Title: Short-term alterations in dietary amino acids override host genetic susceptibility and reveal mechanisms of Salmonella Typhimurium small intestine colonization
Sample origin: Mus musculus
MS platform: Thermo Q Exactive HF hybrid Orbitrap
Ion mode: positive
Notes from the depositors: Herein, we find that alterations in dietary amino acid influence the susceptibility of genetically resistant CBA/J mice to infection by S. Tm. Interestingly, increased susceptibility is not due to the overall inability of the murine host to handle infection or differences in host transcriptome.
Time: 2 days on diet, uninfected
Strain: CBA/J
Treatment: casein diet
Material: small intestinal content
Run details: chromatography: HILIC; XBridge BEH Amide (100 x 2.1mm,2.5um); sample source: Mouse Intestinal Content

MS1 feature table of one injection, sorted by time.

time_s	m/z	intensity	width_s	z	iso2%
1	74.096	3.6e6	2	-	-
3	74.096	3.8e6	3	-	-
5	74.096	3.5e6	1	-	-
6	74.096	3.7e6	2	1	-
7	102.128	6.2e5	1	-	-
7	74.096	3.7e6	2	-	-
9	74.096	3.6e6	1	-	-
9	102.128	6.4e5	4	-	-
9	74.096	3.7e6	1	-	-
9	107.967	4.0e5	2	-	-
10	74.096	3.6e6	2	-	-
10	107.967	4.0e5	2	-	-
11	74.096	3.7e6	1	-	-
11	116.071	4.0e5	14	-	-
13	92.037	6.3e5	3	-	-
14	107.967	4.0e5	1	-	-
15	74.096	3.7e6	1	-	-
16	74.096	3.7e6	1	-	-
16	107.967	4.1e5	2	-	-
16	92.037	6.6e5	3	-	-
17	74.096	3.8e6	4	-	-
17	107.967	4.1e5	3	-	-
18	92.037	6.7e5	2	-	-
18	102.128	6.3e5	4	-	-
20	74.096	3.6e6	1	1	-
20	92.037	6.5e5	8	-	-
22	74.096	3.7e6	1	-	-
22	102.128	6.3e5	3	-	-
22	107.967	4.1e5	3	-	-
22	74.096	3.7e6	2	-	-
23	74.096	3.6e6	1	-	-
23	102.128	6.0e5	2	-	-
24	74.096	3.6e6	2	1	-
26	107.967	4.1e5	3	-	-
28	74.096	3.7e6	4	-	-
29	107.967	4.2e5	2	-	-
29	74.096	3.5e6	1	-	-
30	107.967	4.2e5	3	-	-
31	74.096	3.6e6	3	-	-
33	102.128	6.4e5	9	-	-
33	107.967	4.1e5	2	-	-
33	92.037	7.0e5	6	-	-
33	74.096	3.6e6	1	1	-
34	74.096	3.6e6	1	-	-
35	74.096	3.6e6	2	-	-
35	92.037	6.4e5	3	-	-
35	107.967	4.0e5	4	-	-
38	74.096	3.7e6	2	-	-
39	102.128	6.3e5	12	-	-
39	74.096	3.6e6	2	-	-
40	107.967	4.0e5	4	-	-
40	74.096	3.6e6	2	-	-
42	74.096	3.6e6	1	-	-
43	74.096	3.7e6	2	-	-
43	92.037	6.7e5	12	-	-
43	107.967	4.3e5	5	-	-
43	74.096	3.5e6	1	-	-
44	74.096	3.7e6	1	1	-
45	74.096	3.6e6	2	-	-
47	107.967	4.0e5	1	-	-
48	74.096	3.6e6	3	-	-
48	107.967	4.1e5	1	-	-
49	74.096	3.5e6	1	-	-
50	92.037	6.5e5	7	-	-
50	107.967	4.1e5	3	-	-
51	102.128	6.1e5	1	-	-
52	102.128	6.2e5	1	-	-
53	74.096	3.7e6	4	-	-
53	107.967	4.1e5	2	-	-
53	74.096	3.4e6	1	-	-
54	102.128	6.4e5	3	-	-
54	107.967	4.1e5	4	-	-
55	74.096	3.5e6	2	-	-
56	92.037	6.6e5	2	-	-
56	102.128	6.2e5	2	-	-
56	74.096	3.6e6	1	-	-
57	74.096	3.5e6	2	-	-
58	74.096	3.4e6	1	-	-
59	107.967	4.2e5	2	-	-
59	74.096	3.6e6	2	-	-
60	102.128	6.4e5	3	-	-
60	107.967	3.9e5	1	-	-
62	107.967	4.2e5	2	-	-
63	74.096	3.6e6	3	-	-
64	74.096	3.5e6	1	-	-
65	107.967	4.1e5	4	-	-
65	74.096	3.4e6	1	-	-
66	74.096	3.4e6	1	-	-
66	92.037	6.3e5	2	-	-
66	74.096	3.5e6	2	-	-
68	74.096	3.5e6	1	-	-
69	74.096	3.5e6	1	-	-
70	102.128	5.7e5	2	-	-
70	74.096	3.5e6	24	-	-
71	74.096	3.3e6	1	-	-
74	480.280	7.5e5	6	1	-
74	390.248	7.0e5	8	-	-
74	480.157	4.3e5	4	-	-
74	406.243	1.2e6	7	1	-
74	654.332	4.3e5	5	-	-
75	463.130	5.0e5	4	1	24
75	464.285	5.7e5	8	1	-
75	403.232	5.5e5	5	1	-
75	566.317	5.4e5	7	-	-
75	526.286	5.3e5	5	-	-
76	452.249	2.9e6	5	1	-
76	248.149	7.9e5	3	-	-
76	420.223	6.6e5	8	-	-
76	437.257	4.9e5	6	-	-
76	346.222	1.1e6	7	1	-
76	554.176	9.2e5	4	1	23
76	490.264	4.9e5	6	-	-
76	536.306	4.9e5	7	-	-
76	534.327	4.2e5	6	-	-
76	492.280	1.1e6	7	1	-
76	418.243	9.9e5	7	1	-
76	476.285	7.5e5	6	-	-
76	550.322	5.9e5	7	1	-
76	504.280	4.2e5	6	-	-
76	288.180	8.6e5	6	-	-
76	510.291	8.4e5	6	-	-
76	316.175	4.9e5	7	-	-
76	564.301	4.7e5	7	-	-
77	436.254	2.4e6	6	-	-
77	434.238	1.2e6	7	1	-
77	364.196	1.1e6	5	1	-
77	350.217	1.0e6	6	-	-
77	494.296	8.9e5	6	1	-
77	404.228	8.4e5	7	-	-
77	450.233	7.2e5	6	-	-
77	462.269	6.1e5	8	-	-
77	406.207	5.7e5	8	-	-
77	446.238	4.1e5	7	-	-
77	350.326	1.6e6	4	-	-
77	420.259	1.3e6	7	-	-
77	330.264	9.0e5	5	-	-
77	137.096	8.7e5	9	-	-
77	478.264	6.7e5	7	-	-
77	302.196	5.1e5	8	-	-
77	520.275	4.7e5	6	-	-
77	548.306	4.6e5	6	-	-
77	362.253	4.5e5	6	-	-
77	306.300	2.9e6	4	1	-
77	408.223	2.8e6	5	1	-
77	289.274	2.6e6	4	1	-
77	304.175	1.1e6	6	1	-
77	367.284	8.8e5	4	1	-
77	522.291	8.1e5	6	1	-
77	101.060	7.7e5	11	-	-
77	271.154	6.6e5	7	-	-
77	139.075	6.1e5	12	-	-
77	408.259	6.0e5	7	-	-
77	311.185	5.3e5	7	-	-
77	333.300	5.3e5	4	-	-
77	360.238	4.9e5	7	-	-
77	295.190	4.8e5	5	-	-
77	568.333	4.8e5	6	-	-
77	332.279	4.1e5	4	-	-
77	354.336	4.1e5	4	-	-
77	388.233	4.0e5	8	-	-
77	213.148	3.9e5	7	-	-
77	387.180	2.3e6	4	1	-
77	306.191	1.8e6	4	-	-
77	111.080	1.6e6	6	-	-
77	99.044	1.3e6	8	-	-
77	448.254	1.3e6	6	1	-
77	113.060	1.3e6	7	-	-
77	432.238	1.2e6	4	1	-
77	396.223	1.1e6	5	-	-
77	508.275	8.8e5	6	-	-
77	390.212	8.5e5	7	1	-
77	620.364	8.0e5	4	1	-
77	482.259	7.6e5	4	-	-
77	432.259	7.4e5	7	-	-
77	394.353	6.8e5	4	1	-
77	195.138	6.2e5	11	-	-
77	679.260	5.0e5	5	1	-
77	293.211	4.6e5	8	-	-
77	438.233	4.0e5	6	-	-
77	277.180	4.0e5	4	-	-
78	380.228	2.7e6	5	-	-
78	466.265	1.1e6	5	1	-
78	376.196	9.2e5	7	-	-
78	297.242	9.1e5	6	1	-
78	198.185	7.5e5	4	-	-
78	434.275	5.1e5	8	-	-
78	404.264	4.5e5	8	-	-
78	404.207	3.1e6	4	1	-
78	315.134	1.6e6	4	1	-
78	454.264	1.1e6	5	-	-
78	255.159	8.2e5	5	-	-
78	360.201	6.5e5	6	-	-
78	478.301	5.6e5	6	-	-
78	647.234	5.2e5	4	-	-
78	394.243	4.6e5	13	-	-
78	482.405	3.9e5	4	-	-
78	392.228	2.7e6	6	1	-
78	97.065	2.5e6	11	-	-
78	295.227	1.6e6	6	-	-
78	348.201	1.1e6	6	1	-
78	464.249	8.8e5	6	-	-
78	422.238	7.9e5	8	-	-
78	506.296	7.6e5	7	1	-
78	315.253	6.9e5	4	-	-
78	121.101	6.8e5	12	-	-
78	141.091	6.0e5	12	-	-
78	109.101	5.9e5	12	-	-
78	255.232	5.9e5	5	-	-
78	158.154	5.3e5	4	-	-
78	157.086	5.2e5	9	-	-
78	332.170	4.5e5	8	-	-
78	580.333	4.0e5	7	-	-
78	272.185	4.0e5	5	-	-
78	496.275	4.0e5	5	-	-
79	228.196	2.0e6	6	1	-
79	95.086	1.2e6	11	-	-
79	277.216	9.4e5	6	1	-
79	374.217	6.4e5	8	-	-
79	171.102	5.8e5	8	-	-
79	167.107	5.7e5	8	-	-
79	179.107	5.6e5	11	-	-
79	155.107	5.3e5	13	-	-
79	244.154	5.0e5	5	-	-
79	606.348	4.8e5	6	-	-
79	273.169	4.8e5	5	-	-
79	381.231	4.3e5	5	-	-
79	283.154	4.0e5	11	-	-
79	599.286	7.5e5	4	-	-
79	313.237	6.2e5	6	-	-
79	376.233	1.2e6	8	1	-
79	279.093	7.1e5	4	1	-
79	323.058	5.3e5	4	-	-
79	125.096	4.9e5	8	-	-
79	239.164	4.6e5	7	-	-
79	408.205	6.1e5	5	1	-
79	290.196	5.0e5	11	-	-
79	213.112	4.6e5	8	-	-
80	450.269	1.4e6	6	-	-
80	364.233	1.3e6	9	-	-
80	211.133	1.0e6	11	1	-
80	153.091	6.9e5	8	-	-
80	438.270	6.1e5	7	-	-
80	320.170	6.0e5	8	-	-
80	628.194	5.5e5	4	1	-
80	272.149	5.5e5	5	-	-
80	346.186	4.6e5	8	-	-
80	293.196	4.2e5	4	-	-
80	607.349	1.6e6	4	1	-
80	274.165	1.3e6	4	-	-
80	332.207	6.4e5	9	-	-
80	246.170	5.5e5	5	-	-
80	272.222	5.0e5	5	-	-
80	255.065	5.8e5	4	-	-
80	394.207	4.7e5	9	-	-
80	350.181	4.3e5	7	-	-
80	229.143	4.1e5	11	-	-
80	609.365	1.7e6	4	1	-
80	647.271	4.1e5	4	-	-
81	434.322	4.4e5	4	-	-
81	227.200	9.3e5	6	-	-
81	320.207	8.7e5	8	-	-
81	260.149	1.0e6	6	1	-
81	197.117	4.5e5	9	-	-
82	456.335	4.7e5	5	2	-
82	366.212	4.1e5	7	-	-
82	563.265	1.5e6	6	-	-
82	352.196	6.8e5	7	-	-
82	585.271	1.0e6	6	1	-
82	215.128	6.5e5	7	-	-
82	204.123	5.1e5	4	-	-
82	478.348	4.9e5	4	2	-
82	500.361	4.9e5	4	-	-
82	288.228	4.4e5	4	-	-
83	255.123	7.5e5	4	-	-
83	266.173	7.3e5	4	-	-
83	171.149	4.7e5	5	-	-
83	123.080	3.1e6	12	1	-
83	591.318	6.9e5	8	1	-
83	133.086	4.8e5	4	-	-
83	325.201	4.8e5	10	-	-
83	125.060	4.7e5	11	-	-
83	115.075	1.1e6	11	-	-
83	391.284	7.4e5	6	1	-
83	564.269	6.9e5	6	1	-
83	289.248	5.3e5	4	-	-
83	252.217	5.3e5	4	-	-
83	267.159	4.8e5	11	-	-
83	285.169	4.5e5	11	-	-
83	145.122	3.9e5	3	-	-
84	278.160	2.7e6	4	1	-
84	597.365	2.4e6	4	-	-
84	340.357	2.2e6	4	-	-
84	617.331	2.1e6	4	1	-
84	151.097	1.1e6	4	-	-
84	615.315	8.9e5	4	1	-
84	324.201	8.5e5	6	-	-
84	292.175	7.7e5	6	1	-
84	484.257	7.3e5	4	-	-
84	410.238	5.6e5	12	-	-
84	181.122	5.1e5	12	-	-
84	243.123	5.1e5	5	-	-
84	522.374	4.1e5	4	2	-
84	384.295	4.0e5	4	-	-
84	336.201	2.9e6	5	1	-
84	169.086	2.1e6	7	1	-
84	180.102	2.1e6	6	1	-
84	360.362	5.7e5	4	-	-
84	245.138	5.7e5	4	-	-
84	109.065	4.7e5	12	-	-
84	165.091	5.3e5	12	-	-
84	201.112	4.6e5	6	-	-
84	352.233	4.5e5	6	-	-
84	199.169	8.5e5	9	-	-
84	291.163	5.6e5	4	-	-
85	598.369	1.1e6	4	-	-
85	230.175	1.1e6	4	-	-
85	262.165	1.1e6	5	-	-
85	216.196	8.3e5	4	1	-
85	341.361	4.9e5	4	-	-
85	309.227	1.8e6	4	1	-
85	245.211	6.1e5	6	-	-
85	338.341	4.4e5	6	-	-
85	183.102	1.9e6	5	1	-
85	212.164	1.4e6	4	1	-
85	227.128	1.1e6	6	1	-
85	348.274	8.1e5	4	1	-
85	326.254	6.5e5	4	-	-
86	309.206	5.6e5	15	-	-
86	218.139	5.5e5	6	-	-
86	342.373	2.5e6	4	1	-
86	346.310	1.4e6	4	1	-
86	284.331	1.1e6	4	1	-
87	335.022	5.4e5	4	1	-
87	441.202	2.4e6	4	1	-
87	198.149	1.6e6	4	1	-
87	390.336	9.9e5	5	1	-
87	216.159	9.0e5	3	1	-
87	411.191	5.4e5	4	-	-
87	361.314	8.9e5	4	1	-
87	372.243	7.6e5	4	1	-
87	655.276	5.8e5	5	1	-
88	424.305	4.0e5	6	1	-
88	303.170	8.0e5	4	-	-
88	295.211	4.7e5	3	-	-
88	348.326	1.8e6	4	1	-
89	466.353	6.4e5	5	-	-
89	362.305	2.7e6	7	1	3
89	277.216	1.2e6	5	1	-
89	496.363	8.9e5	5	1	-
89	217.180	5.6e5	6	-	-
89	432.241	5.3e5	5	1	-
89	358.228	5.1e5	4	1	-
89	392.210	3.2e6	4	1	-
89	359.188	1.1e6	4	1	15
89	377.199	8.0e5	4	1	-
89	328.321	7.9e5	7	1	-
89	695.307	4.6e5	4	1	-
89	594.365	4.2e5	3	1	-
90	279.232	3.2e6	6	1	-
90	214.253	5.9e5	3	1	-
90	184.133	4.7e5	3	-	-
90	399.181	6.4e5	5	-	-
90	230.248	4.9e5	3	-	-
91	200.237	6.1e5	4	-	-
91	181.026	5.2e5	2	-	-
91	264.054	1.6e6	3	1	-
91	237.170	1.4e6	3	1	-
91	467.313	4.3e5	3	-	-
91	193.144	9.3e5	3	-	-
91	421.271	5.6e5	3	-	-
91	599.286	4.4e5	4	-	-
92	482.347	1.2e6	5	1	17
92	429.373	6.2e5	3	-	-
92	579.390	8.9e5	3	-	-
92	532.330	8.2e5	4	-	-
92	612.410	1.6e6	4	-	-
92	170.118	1.1e6	4	-	-
92	834.608	8.9e5	3	1	-
92	640.442	7.8e5	3	1	-
92	383.330	7.8e5	3	-	-
92	611.344	7.2e5	4	1	-
92	456.332	6.0e5	4	-	-
92	817.581	5.0e5	3	1	-
92	536.305	4.5e5	5	-	-
92	498.379	2.5e6	4	1	-
92	468.263	2.3e6	3	1	-
92	562.341	2.2e6	3	1	-
92	306.243	2.1e6	4	1	-
92	546.355	1.4e6	3	1	-
92	373.274	1.3e6	3	1	-
92	378.300	1.3e6	3	1	-
92	171.138	1.3e6	4	-	-
92	542.324	1.2e6	4	-	-
92	355.263	1.2e6	3	-	-
92	375.193	9.6e5	4	-	-
92	485.287	9.0e5	3	1	-
92	320.258	8.6e5	3	-	-
92	401.341	8.4e5	3	1	-
92	557.362	8.3e5	3	1	-
92	353.268	7.7e5	3	-	-
